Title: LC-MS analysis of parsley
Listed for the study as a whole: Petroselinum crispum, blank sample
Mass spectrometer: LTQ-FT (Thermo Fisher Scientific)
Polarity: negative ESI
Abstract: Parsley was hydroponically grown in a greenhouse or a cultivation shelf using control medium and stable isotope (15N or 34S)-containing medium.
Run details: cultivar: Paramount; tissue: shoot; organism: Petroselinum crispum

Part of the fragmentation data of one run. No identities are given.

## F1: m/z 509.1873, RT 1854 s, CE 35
191.211 5
196.942 7
220.784 11
293.022 18
311.066 100
337.110 5
347.041 13
362.898 8
377.174 6
419.288 13
450.141 7
462.980 34
465.103 6
491.316 7

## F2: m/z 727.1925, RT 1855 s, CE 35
321.078 5
386.994 7
405.146 6
623.198 12
709.225 100

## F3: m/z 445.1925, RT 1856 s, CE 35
399.196 100
401.199 4

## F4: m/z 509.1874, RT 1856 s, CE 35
193.093 6
220.832 8
293.198 21
311.076 100
331.394 5
365.018 5
375.240 4
391.402 4
409.391 4
449.219 8
462.971 56
491.238 10

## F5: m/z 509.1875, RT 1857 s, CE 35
221.138 6
293.100 9
310.997 100
347.174 4
462.161 5
463.023 24

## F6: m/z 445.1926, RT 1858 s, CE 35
399.275 100
401.169 8

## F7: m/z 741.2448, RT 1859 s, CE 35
309.152 100
431.146 9
696.236 6

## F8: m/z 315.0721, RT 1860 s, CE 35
107.964 6
109.047 8
150.996 6
151.988 37
153.005 100
163.024 9
165.044 14
225.110 9

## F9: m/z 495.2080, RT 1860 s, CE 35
149.039 37
191.049 35
217.060 10
220.794 43
275.102 18
293.115 28
311.049 100
319.254 19
353.132 76
363.313 23
379.269 56
435.275 25
449.271 14
477.204 52

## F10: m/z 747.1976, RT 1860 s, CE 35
315.109 100

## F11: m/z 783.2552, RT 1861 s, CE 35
350.997 100
452.225 18
457.177 8
517.223 7
563.235 96
564.354 14
635.328 6
655.299 6
677.204 11
679.167 9
724.016 9
739.278 19
741.628 8
765.309 25

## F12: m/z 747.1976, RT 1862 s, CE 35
315.108 100

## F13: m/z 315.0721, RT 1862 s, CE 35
107.964 5
109.061 8
151.034 6
151.989 37
152.957 100
163.058 9
164.912 14
224.991 8

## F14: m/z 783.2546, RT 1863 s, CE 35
350.078 10
351.200 100
357.086 10
457.396 9
491.266 10
525.333 14
563.278 63
564.223 28
643.531 15
679.092 10
697.456 17
703.068 13
738.398 15
739.179 32

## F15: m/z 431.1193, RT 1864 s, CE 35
136.942 100
179.008 9
293.113 6
299.056 23
311.084 7

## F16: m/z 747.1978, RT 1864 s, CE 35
315.097 100

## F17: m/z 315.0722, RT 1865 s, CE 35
107.933 7
108.987 8
135.061 5
151.019 6
151.983 40
153.064 100
162.976 10
165.014 15
225.072 9

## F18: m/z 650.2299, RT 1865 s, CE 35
218.178 17
219.069 8
431.157 62
432.275 100

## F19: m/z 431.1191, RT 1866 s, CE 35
137.039 100
179.039 9
293.159 6
299.014 20
311.186 6

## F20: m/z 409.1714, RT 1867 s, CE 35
161.016 8
246.939 4
277.191 12
278.868 5
361.304 100
363.185 64
390.223 12
391.311 12

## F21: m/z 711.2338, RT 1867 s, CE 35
279.068 82
431.133 100

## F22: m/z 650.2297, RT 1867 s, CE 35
218.142 19
219.143 7
431.184 61
432.211 100

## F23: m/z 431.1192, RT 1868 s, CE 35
136.942 100
179.071 7
293.123 5
299.115 19
311.022 6

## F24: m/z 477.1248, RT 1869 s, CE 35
191.064 43
218.078 24
233.246 22
293.144 100
315.192 41
337.290 18
345.177 22
356.260 15
387.147 18
431.094 76
432.428 20
433.288 23
441.212 30
459.230 42

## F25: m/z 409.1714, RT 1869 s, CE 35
179.053 8
277.034 7
361.202 24
363.204 100
390.250 4

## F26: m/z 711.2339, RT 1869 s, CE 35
279.122 100
431.235 97

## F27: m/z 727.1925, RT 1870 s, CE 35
303.071 4
321.125 6
387.058 8
405.078 7
623.176 13
709.119 100
710.206 40

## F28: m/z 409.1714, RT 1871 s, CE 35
179.002 10
361.119 9
363.245 100

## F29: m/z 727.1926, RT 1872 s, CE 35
303.058 4
321.118 6
387.096 8
405.018 6
623.187 12
709.162 100
710.209 32

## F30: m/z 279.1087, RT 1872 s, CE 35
88.939 4
101.024 6
113.001 7
116.990 100
118.987 4
159.082 7
178.903 5

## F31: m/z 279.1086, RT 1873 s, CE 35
88.943 5
101.044 8
112.977 7
117.016 100
118.991 6
159.046 6
179.068 5

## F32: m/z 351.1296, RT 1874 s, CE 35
171.012 7
189.028 100
231.124 13
261.091 30
291.150 79
321.192 4

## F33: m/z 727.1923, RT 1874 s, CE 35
303.108 4
321.103 6
387.026 8
405.044 8
623.146 12
624.206 5
709.190 100
710.175 35

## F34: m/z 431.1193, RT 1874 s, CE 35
136.973 11
137.969 7
150.071 6
167.025 6
167.973 24
169.082 8
178.942 4
222.992 4
239.176 12
257.088 21
283.161 9
301.136 100
389.100 7
415.144 60

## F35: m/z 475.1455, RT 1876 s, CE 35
156.939 13
173.031 22
175.070 19
215.039 7
299.179 16
339.270 6
343.170 14
357.125 6
369.132 11
395.193 6
413.141 14
415.210 47
439.186 18
457.184 100

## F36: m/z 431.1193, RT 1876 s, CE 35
137.028 5
150.010 6
166.937 6
167.994 23
169.021 6
239.140 11
257.156 22
283.101 11
301.094 100
389.222 7
415.135 58

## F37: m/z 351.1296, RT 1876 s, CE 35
170.995 7
189.125 100
231.117 14
261.056 36
291.156 86

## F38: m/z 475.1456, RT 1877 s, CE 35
156.999 11
173.064 18
175.007 20
178.870 5
215.020 10
299.132 17
339.161 6
357.241 9
369.126 10
395.228 7
413.167 7
415.139 40
439.249 15
457.188 100

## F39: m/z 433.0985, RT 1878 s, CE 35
150.081 6
167.045 6
168.001 25
169.040 8
179.092 5
239.072 11
257.053 22
283.118 9
301.096 100
389.162 7
415.146 59

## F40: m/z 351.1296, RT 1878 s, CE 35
126.995 5
171.008 4
189.058 100
231.086 12
261.098 36
291.158 80
333.092 6

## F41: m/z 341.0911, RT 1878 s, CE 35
100.973 65
112.891 100
114.951 8
118.891 91
130.983 32
134.934 9
143.029 52
148.878 16
158.967 32
161.085 66
179.023 90
248.969 22
295.250 22
322.069 7

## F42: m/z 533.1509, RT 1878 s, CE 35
234.927 14
285.331 16
325.121 46
331.669 13
371.215 20
386.964 20
424.004 14
429.098 14
486.824 100
489.459 47
495.069 36
497.227 44
503.223 22
515.383 22

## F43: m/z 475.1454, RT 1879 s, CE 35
156.933 16
160.953 5
173.088 23
174.971 21
215.009 13
299.213 18
339.201 9
369.226 5
395.193 8
413.125 12
415.263 54
431.316 5
439.187 14
457.127 100

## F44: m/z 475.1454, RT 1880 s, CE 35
157.043 7
173.065 9
175.071 16
299.230 7
300.223 8
370.240 11
396.268 7
414.324 11
415.148 7
416.220 38
432.210 10
440.149 13
457.137 11
458.253 100

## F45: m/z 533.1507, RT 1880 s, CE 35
211.231 18
255.230 20
311.176 22
324.926 54
371.353 18
399.189 21
417.255 48
473.361 29
486.440 31
487.063 94
489.150 17
495.093 44
497.283 63
515.164 100

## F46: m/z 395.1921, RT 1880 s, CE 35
215.092 78
233.005 64
258.853 5
263.045 8
293.090 6
303.081 7
305.219 7
335.285 14
341.048 5
343.140 5
349.142 100
351.160 19
367.193 8
377.175 81

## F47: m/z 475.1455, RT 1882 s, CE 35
157.102 12
172.989 16
175.089 25
299.234 8
300.252 13
340.187 9
358.202 7
370.132 6
414.261 9
415.367 22
416.184 35
440.257 14
457.319 31
458.264 100

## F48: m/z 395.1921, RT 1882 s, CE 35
178.992 6
215.158 39
233.096 37
259.063 6
263.077 11
293.220 11
295.311 7
333.364 12
335.184 12
349.248 100
350.367 7
351.182 17
367.060 5
377.117 26

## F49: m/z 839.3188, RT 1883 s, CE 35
315.235 6
341.197 15
389.308 6
475.271 100
483.339 7
497.132 10
523.233 10
540.772 13
663.678 5
707.460 12
724.429 6
795.454 7
809.499 27
821.213 35

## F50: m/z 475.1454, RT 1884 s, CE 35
156.965 11
173.041 21
175.069 21
214.963 9
299.169 15
300.188 10
370.168 8
396.272 11
414.093 15
415.229 24
416.257 42
440.226 12
457.170 60
458.161 100

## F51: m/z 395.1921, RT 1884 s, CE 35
233.062 12
349.241 100
377.262 6

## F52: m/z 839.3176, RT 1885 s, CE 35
315.153 29
475.245 100
486.876 16
529.174 14
677.155 19
707.522 15
749.418 15
785.497 13
794.695 29
795.442 25
809.582 16
817.257 18
819.205 26
821.431 29

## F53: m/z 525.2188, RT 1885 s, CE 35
325.066 5
465.253 8
479.277 100
481.192 6
507.309 9

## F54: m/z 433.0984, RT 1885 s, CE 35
150.009 8
167.084 7
168.053 25
169.051 9
179.071 4
223.067 5
239.095 10
257.111 20
283.132 8
301.120 100
302.137 17
389.133 6
415.160 58
416.204 15

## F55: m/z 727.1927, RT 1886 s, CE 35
303.116 5
321.003 6
387.026 6
405.070 5
623.209 12
709.170 100

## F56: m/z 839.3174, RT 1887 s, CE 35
263.805 8
341.227 16
475.200 100
486.056 7
509.370 6
523.350 8
710.075 9
747.181 7
803.244 5
809.465 7
821.054 5

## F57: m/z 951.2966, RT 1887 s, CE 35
475.287 100

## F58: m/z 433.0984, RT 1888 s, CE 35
150.041 8
167.015 5
168.054 26
169.054 9
223.094 4
239.109 11
257.116 20
283.105 10
301.116 100
302.108 14
389.138 6
415.125 58
416.220 13

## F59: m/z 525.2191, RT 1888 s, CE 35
349.189 6
465.308 7
479.313 100
481.150 5
507.091 5

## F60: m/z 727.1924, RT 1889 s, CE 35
302.976 5
320.958 6
387.053 6
404.977 7
623.141 15
709.079 100

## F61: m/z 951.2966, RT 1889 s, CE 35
475.135 100

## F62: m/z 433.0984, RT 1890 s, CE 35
149.940 8
167.175 7
168.005 23
169.000 9
179.052 5
223.048 5
239.055 12
257.074 20
283.055 10
301.133 100
302.099 22
389.169 7
415.136 58
416.122 19

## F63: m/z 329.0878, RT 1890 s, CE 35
166.977 100

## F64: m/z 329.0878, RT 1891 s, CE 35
166.953 100

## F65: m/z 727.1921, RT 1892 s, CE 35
303.051 5
321.026 5
387.054 9
405.083 7
623.071 14
709.159 100

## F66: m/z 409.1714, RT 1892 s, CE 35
203.231 18
217.278 19
277.176 36
278.182 46
289.195 22
289.981 19
293.085 30
308.842 33
350.390 37
364.334 100
367.185 24
373.934 22
391.881 60
393.070 16

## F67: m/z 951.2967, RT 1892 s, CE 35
475.183 100
891.094 5
933.016 7

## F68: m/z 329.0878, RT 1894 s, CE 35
166.987 100

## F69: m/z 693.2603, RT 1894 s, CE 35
329.077 100
363.133 49

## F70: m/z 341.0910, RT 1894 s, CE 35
101.054 75
112.931 85
118.922 100
130.956 28
142.996 54
148.926 12
159.058 26
161.006 83
179.161 63
249.200 16
278.737 6
295.229 15
296.992 5
323.205 9

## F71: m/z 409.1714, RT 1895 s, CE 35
166.075 16
192.125 31
234.158 50
277.147 100
278.276 69
293.194 93
337.381 28
362.333 39
363.186 24
364.163 60
365.421 81
367.265 36
391.126 41
392.317 20

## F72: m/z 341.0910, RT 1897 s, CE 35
100.977 50
112.987 92
118.997 100
125.027 5
130.959 20
143.029 66
148.994 6
159.088 35
160.990 74
179.022 56
249.102 11
294.270 5
295.171 20
323.165 9

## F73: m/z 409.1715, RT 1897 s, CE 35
161.034 14
169.038 5
175.053 6
235.203 10
279.053 100
351.153 8
364.232 11
365.220 5
393.158 12

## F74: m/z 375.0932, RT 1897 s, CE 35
113.092 37
162.903 40
171.034 30
173.053 26
193.919 22
222.953 17
247.141 29
274.320 30
279.144 22
285.152 48
302.966 36
315.200 100
329.324 81
357.419 32

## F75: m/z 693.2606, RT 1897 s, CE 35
329.145 100
363.208 39

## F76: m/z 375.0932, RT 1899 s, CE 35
163.022 48
192.931 29
194.976 43
209.051 73
213.063 100
258.976 63
300.323 37
315.174 36
316.290 31
327.254 45
345.230 63
357.191 89
358.330 37
372.949 56

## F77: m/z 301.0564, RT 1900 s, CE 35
125.001 12
149.897 5
167.158 11
167.991 100
169.030 47
211.128 5
257.042 7
283.074 85

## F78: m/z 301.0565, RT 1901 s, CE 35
124.985 13
149.923 5
167.141 11
167.999 100
168.937 53
257.035 8
283.073 88

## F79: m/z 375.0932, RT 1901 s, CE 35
127.883 21
194.842 37
225.063 26
227.001 14
229.038 25
235.155 28
251.114 14
255.265 24
301.051 28
315.336 65
329.943 22
345.063 100
357.385 44
358.132 23

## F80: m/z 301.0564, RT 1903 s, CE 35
124.989 13
150.010 5
167.032 10
168.014 100
169.015 50
257.171 7
283.098 87

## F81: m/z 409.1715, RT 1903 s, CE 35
161.124 12
233.062 17
246.136 15
277.124 57
280.288 7
287.175 8
289.058 13
293.319 9
331.144 10
361.402 8
363.214 100
365.214 13
391.187 62
395.005 8

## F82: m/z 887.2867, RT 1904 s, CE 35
411.209 18
475.134 100

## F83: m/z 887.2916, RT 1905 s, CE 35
411.108 11
475.225 100

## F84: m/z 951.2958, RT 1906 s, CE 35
362.217 10
431.243 8
475.150 100
476.276 57
524.428 10
529.223 7
530.127 9
539.565 8
613.074 13
626.207 15
869.791 7
892.405 8
916.409 16
934.286 47

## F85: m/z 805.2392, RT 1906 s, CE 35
329.200 76
411.236 86
415.233 16
431.285 34
464.936 40
475.262 61
478.877 39
638.213 29
643.331 17
649.048 27
715.388 15
761.029 100
770.465 15
787.264 46

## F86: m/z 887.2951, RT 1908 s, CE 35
411.220 15
475.201 100

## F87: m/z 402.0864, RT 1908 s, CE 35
151.969 100
249.049 22
356.068 13

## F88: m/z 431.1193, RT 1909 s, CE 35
137.078 17
156.935 19
175.047 16
216.957 14
259.144 11
272.127 9
277.052 56
293.135 9
299.082 9
319.175 32
337.110 100
371.250 16
412.443 10
413.162 25

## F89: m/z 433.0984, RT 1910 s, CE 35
149.975 7
167.111 7
168.085 22
169.055 7
223.080 4
239.096 9
257.187 25
283.183 12
301.115 100
389.128 8
415.218 63

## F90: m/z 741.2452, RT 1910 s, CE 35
279.172 6
329.184 53
389.249 7
411.293 100
561.189 5
565.142 5
678.271 4
696.392 36
697.420 18
722.318 7
723.115 10

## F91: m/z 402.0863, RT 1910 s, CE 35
151.997 100
249.000 15
384.311 4
